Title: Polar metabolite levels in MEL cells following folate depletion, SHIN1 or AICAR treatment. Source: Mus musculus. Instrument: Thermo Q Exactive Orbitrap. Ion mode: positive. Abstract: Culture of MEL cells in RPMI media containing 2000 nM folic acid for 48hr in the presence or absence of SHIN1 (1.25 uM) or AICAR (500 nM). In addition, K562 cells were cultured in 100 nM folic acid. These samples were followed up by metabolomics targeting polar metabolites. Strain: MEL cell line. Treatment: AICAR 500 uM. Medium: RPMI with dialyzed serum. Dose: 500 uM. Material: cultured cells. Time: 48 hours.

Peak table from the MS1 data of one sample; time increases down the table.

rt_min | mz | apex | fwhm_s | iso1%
7.53 | 87.092 | 4.1e5 | 9 | -
7.53 | 384.153 | 2.4e5 | 11 | -
7.55 | 378.141 | 1.4e6 | 11 | 17
7.55 | 388.079 | 3.6e5 | 11 | 7
7.56 | 74.097 | 2.0e6 | 23 | -
7.56 | 786.165 | 1.3e6 | 14 | 33
7.56 | 113.035 | 1.1e6 | 11 | -
7.56 | 269.075 | 1.1e6 | 10 | 11
7.56 | 152.048 | 1.0e6 | 172 | -
7.56 | 322.077 | 6.0e5 | 31 | -
7.56 | 189.124 | 5.5e5 | 11 | -
7.56 | 123.085 | 4.8e5 | 14 | -
7.56 | 301.055 | 4.5e5 | 13 | -
7.56 | 184.061 | 4.1e5 | 16 | -
7.56 | 211.072 | 3.4e5 | 14 | -
7.56 | 344.059 | 3.3e5 | 25 | -
7.56 | 95.024 | 3.2e5 | 11 | -
7.56 | 248.090 | 3.1e5 | 14 | -
7.56 | 265.103 | 2.8e5 | 10 | -
7.56 | 215.176 | 2.6e5 | 9 | -
7.56 | 256.045 | 2.5e5 | 6 | -
7.58 | 383.116 | 2.4e5 | 13 | -
7.60 | 130.068 | 1.7e6 | 11 | -
7.60 | 245.066 | 1.2e6 | 18 | 13
7.60 | 147.044 | 1.2e6 | 11 | 9
7.60 | 119.049 | 1.1e6 | 11 | -
7.60 | 127.076 | 8.9e5 | 11 | -
7.60 | 229.082 | 8.8e5 | 18 | -
7.60 | 156.075 | 8.5e5 | 14 | -
7.60 | 169.061 | 5.8e5 | 18 | -
7.60 | 155.093 | 5.1e5 | 16 | -
7.60 | 173.082 | 4.8e5 | 14 | -
7.60 | 144.096 | 4.1e5 | 11 | -
7.60 | 115.039 | 3.5e5 | 14 | -
7.60 | 143.082 | 3.3e5 | 23 | -
7.60 | 178.071 | 3.2e5 | 16 | -
7.64 | 83.060 | 1.7e6 | 9 | -
7.64 | 229.155 | 1.6e6 | 18 | -
7.64 | 99.055 | 1.1e6 | 21 | -
7.64 | 187.072 | 9.1e5 | 16 | -
7.64 | 454.178 | 5.3e5 | 9 | 8
7.64 | 444.151 | 4.6e5 | 8 | 20
7.64 | 126.066 | 3.9e5 | 34 | -
7.64 | 150.998 | 3.6e5 | 18 | -
7.64 | 153.077 | 3.4e5 | 21 | -
7.64 | 194.113 | 2.9e5 | 11 | -
7.64 | 285.058 | 2.9e5 | 18 | -
7.64 | 138.066 | 2.5e5 | 41 | -
7.64 | 343.234 | 2.5e5 | 13 | -
7.64 | 114.066 | 2.5e5 | 25 | -
7.68 | 210.097 | 4.7e5 | 14 | -
7.68 | 176.106 | 3.8e5 | 11 | -
7.70 | 399.147 | 3.7e5 | 10 | -
7.70 | 522.179 | 3.5e5 | 8 | -
7.70 | 389.119 | 3.3e5 | 10 | -
7.70 | 512.152 | 3.1e5 | 8 | 23
7.72 | 238.073 | 1.7e6 | 14 | -
7.72 | 146.081 | 8.3e5 | 14 | -
7.72 | 232.082 | 6.1e5 | 18 | -
7.72 | 254.033 | 4.1e5 | 10 | -
7.72 | 255.017 | 3.6e5 | 10 | -
7.72 | 163.006 | 3.0e5 | 9 | -
7.75 | 217.082 | 2.2e6 | 14 | 10
7.75 | 225.072 | 1.7e6 | 16 | -
7.75 | 230.027 | 1.3e6 | 18 | -
7.75 | 336.093 | 1.3e6 | 22 | 12
7.75 | 190.035 | 1.2e6 | 18 | -
7.75 | 208.045 | 8.9e5 | 21 | -
7.75 | 171.077 | 7.9e5 | 18 | -
7.75 | 200.103 | 7.5e5 | 23 | -
7.75 | 237.077 | 4.3e5 | 14 | -
7.75 | 243.028 | 4.2e5 | 14 | -
7.75 | 362.072 | 3.9e5 | 9 | -
7.75 | 234.097 | 3.7e5 | 27 | -
7.75 | 144.029 | 3.2e5 | 23 | -
7.75 | 188.092 | 3.1e5 | 16 | -
7.75 | 270.109 | 3.1e5 | 13 | -
7.75 | 404.149 | 3.1e5 | 13 | 14
7.75 | 280.136 | 3.1e5 | 10 | -
7.75 | 153.066 | 2.8e5 | 21 | -
7.75 | 292.103 | 2.5e5 | 35 | -
7.75 | 170.081 | 2.5e5 | 16 | -
7.77 | 328.124 | 1.1e6 | 13 | 14
7.77 | 316.066 | 3.6e5 | 17 | 7
7.77 | 468.116 | 2.5e5 | 14 | 11
7.79 | 369.114 | 1.5e6 | 14 | 12
7.79 | 294.082 | 1.2e6 | 14 | -
7.79 | 296.098 | 1.2e6 | 13 | 9
7.79 | 257.077 | 1.1e6 | 14 | -
7.79 | 374.070 | 1.0e6 | 10 | 14
7.79 | 298.056 | 7.9e5 | 14 | -
7.79 | 201.040 | 7.4e5 | 16 | -
7.79 | 334.077 | 6.3e5 | 15 | 13
7.79 | 330.093 | 4.2e5 | 16 | -
7.79 | 218.066 | 3.9e5 | 37 | -
7.79 | 101.071 | 3.6e5 | 25 | -
7.79 | 242.030 | 3.5e5 | 11 | -
7.79 | 209.045 | 2.7e5 | 11 | -
7.79 | 262.092 | 2.6e5 | 16 | -
7.79 | 295.114 | 2.4e5 | 31 | -
7.83 | 106.086 | 1.3e6 | 18 | -
7.85 | 266.087 | 7.3e5 | 14 | 11
7.85 | 390.067 | 2.5e5 | 13 | 28
7.85 | 273.001 | 2.5e5 | 11 | -
7.87 | 154.057 | 2.2e6 | 14 | -
7.87 | 252.072 | 1.9e6 | 10 | 10
7.87 | 354.044 | 5.6e5 | 25 | 15
7.87 | 285.083 | 5.2e5 | 14 | 3
7.87 | 231.050 | 4.1e5 | 14 | -
7.87 | 235.045 | 4.0e5 | 14 | -
7.87 | 235.129 | 4.0e5 | 16 | -
7.87 | 279.159 | 3.8e5 | 54 | -
7.87 | 392.059 | 3.7e5 | 37 | -
7.91 | 332.061 | 1.3e6 | 23 | -
7.91 | 156.029 | 1.0e6 | 25 | -
7.91 | 236.014 | 8.9e5 | 21 | -
7.91 | 186.160 | 8.5e5 | 23 | -
7.91 | 90.032 | 6.8e5 | 14 | -
7.91 | 111.017 | 6.3e5 | 14 | -
7.91 | 89.037 | 5.5e5 | 11 | -
7.91 | 153.041 | 5.2e5 | 16 | -
7.91 | 89.032 | 3.9e5 | 9 | -
7.91 | 204.098 | 2.9e5 | 14 | -
7.91 | 192.098 | 2.9e5 | 16 | -
7.91 | 218.114 | 2.7e5 | 18 | -
7.91 | 130.159 | 2.6e5 | 48 | -
7.95 | 146.165 | 6.6e5 | 18 | -
7.95 | 369.213 | 3.3e5 | 24 | 22
7.95 | 295.088 | 2.7e5 | 18 | -
7.95 | 256.097 | 2.7e5 | 10 | -
7.95 | 130.061 | 2.7e5 | 11 | -
7.95 | 158.165 | 2.6e5 | 27 | -
7.95 | 138.055 | 2.4e5 | 37 | -
7.98 | 205.082 | 6.2e5 | 18 | -
7.98 | 86.097 | 5.8e5 | 9 | -
7.98 | 302.136 | 2.4e5 | 16 | -
8.00 | 417.210 | 2.4e5 | 13 | 11
8.02 | 149.082 | 1.9e6 | 7 | -
8.02 | 83.060 | 1.3e6 | 7 | -
8.02 | 99.055 | 9.3e5 | 7 | -
8.02 | 100.039 | 3.6e5 | 9 | -
8.04 | 274.103 | 9.6e5 | 15 | 10
8.04 | 261.084 | 2.9e5 | 10 | -
8.06 | 192.087 | 1.6e6 | 14 | -
8.06 | 175.072 | 1.1e6 | 14 | -
8.06 | 212.056 | 9.3e5 | 11 | -
8.06 | 200.017 | 9.0e5 | 11 | -
8.06 | 126.103 | 8.9e5 | 21 | -
8.06 | 214.032 | 8.5e5 | 14 | -
8.06 | 202.071 | 8.2e5 | 18 | -
8.06 | 147.022 | 7.7e5 | 14 | -
8.06 | 405.570 | 7.3e5 | 13 | 31
8.06 | 317.098 | 6.4e5 | 10 | 17
8.06 | 333.093 | 6.2e5 | 19 | 18
8.06 | 280.103 | 5.8e5 | 32 | -
8.06 | 195.038 | 5.6e5 | 11 | -
8.06 | 244.080 | 5.4e5 | 25 | -
8.06 | 200.056 | 5.0e5 | 25 | -
8.06 | 293.098 | 4.6e5 | 10 | -
8.06 | 214.071 | 4.3e5 | 14 | -
8.06 | 226.180 | 4.2e5 | 75 | -
8.06 | 243.098 | 4.2e5 | 14 | -
8.06 | 422.160 | 4.2e5 | 30 | -
8.06 | 194.118 | 4.1e5 | 84 | -
8.06 | 236.077 | 3.1e5 | 11 | -
8.06 | 245.029 | 2.9e5 | 14 | -
8.06 | 245.077 | 2.9e5 | 14 | -
8.06 | 310.113 | 2.8e5 | 16 | -
8.06 | 261.144 | 2.8e5 | 18 | -
8.06 | 353.119 | 2.7e5 | 23 | -
8.06 | 299.088 | 2.5e5 | 10 | -
8.06 | 761.589 | 2.5e5 | 43 | -
8.06 | 280.066 | 2.4e5 | 8 | -
8.08 | 350.102 | 1.6e6 | 7 | 37
8.08 | 380.149 | 9.5e5 | 8 | 21
8.10 | 287.087 | 1.8e6 | 10 | 11
8.10 | 313.053 | 1.2e6 | 9 | 9
8.10 | 315.082 | 1.0e6 | 10 | -
8.10 | 229.043 | 9.3e5 | 11 | -
8.10 | 213.124 | 8.7e5 | 23 | -
8.10 | 232.043 | 7.4e5 | 14 | -
8.10 | 240.108 | 7.0e5 | 9 | -
8.10 | 215.055 | 6.7e5 | 11 | -
8.10 | 398.131 | 6.7e5 | 10 | 17
8.10 | 259.093 | 6.6e5 | 10 | 12
8.10 | 276.196 | 5.8e5 | 48 | -
8.10 | 189.051 | 5.1e5 | 18 | -
8.10 | 308.098 | 4.7e5 | 10 | -
8.10 | 218.988 | 4.2e5 | 16 | -
8.10 | 141.030 | 4.0e5 | 14 | -
8.10 | 365.082 | 3.6e5 | 10 | -
8.10 | 252.108 | 3.1e5 | 14 | -
8.10 | 344.182 | 2.7e5 | 15 | 29
8.10 | 250.051 | 2.6e5 | 13 | -
8.10 | 245.038 | 2.5e5 | 11 | -
8.10 | 240.142 | 2.4e5 | 43 | -
8.14 | 166.046 | 5.9e5 | 9 | -
8.14 | 246.022 | 4.2e5 | 14 | -
8.14 | 197.006 | 2.5e5 | 9 | -
8.17 | 171.070 | 1.4e6 | 16 | -
